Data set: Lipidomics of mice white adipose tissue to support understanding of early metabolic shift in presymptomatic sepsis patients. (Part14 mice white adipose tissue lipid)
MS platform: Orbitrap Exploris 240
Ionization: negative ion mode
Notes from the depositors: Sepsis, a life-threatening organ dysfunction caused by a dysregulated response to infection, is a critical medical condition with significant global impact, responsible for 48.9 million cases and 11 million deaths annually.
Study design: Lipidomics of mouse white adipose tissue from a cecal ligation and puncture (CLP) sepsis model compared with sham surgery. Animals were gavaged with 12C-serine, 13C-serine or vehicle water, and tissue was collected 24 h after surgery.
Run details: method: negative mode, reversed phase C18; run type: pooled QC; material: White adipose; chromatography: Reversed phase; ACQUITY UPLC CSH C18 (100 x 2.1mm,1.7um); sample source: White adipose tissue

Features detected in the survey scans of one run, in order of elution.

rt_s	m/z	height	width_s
51	627.981	5.1e5	4
51	433.920	4.8e5	3
51	336.025	4.5e5	3
51	609.057	4.4e5	3
51	345.031	4.3e5	3
51	638.008	4.3e5	4
51	657.060	4.3e5	2
51	743.022	4.0e5	3
51	325.996	3.9e5	3
51	346.054	3.5e5	3
52	461.000	1.2e6	5
52	495.049	9.6e5	3
52	449.043	6.7e5	5
52	742.021	5.0e5	3
52	475.969	4.0e5	7
52	481.959	3.9e5	8
52	300.026	2.7e6	4
52	642.033	1.6e6	3
52	301.023	1.5e6	4
52	623.109	1.4e6	3
52	568.129	8.2e5	3
52	712.029	7.3e5	3
52	650.066	4.7e5	3
52	282.995	4.2e5	5
52	434.872	3.7e5	37
53	756.073	1.9e6	3
53	311.169	1.2e6	5
53	456.005	8.6e5	7
53	592.005	5.2e5	5
53	396.001	4.7e5	4
53	503.069	4.4e5	5
53	479.029	4.2e5	4
53	425.053	4.0e5	10
53	832.073	3.8e5	9
54	388.155	2.4e6	3
54	451.966	1.1e6	8
54	445.976	1.0e6	8
54	507.983	8.5e5	5
54	651.122	7.8e5	3
54	697.128	7.6e5	3
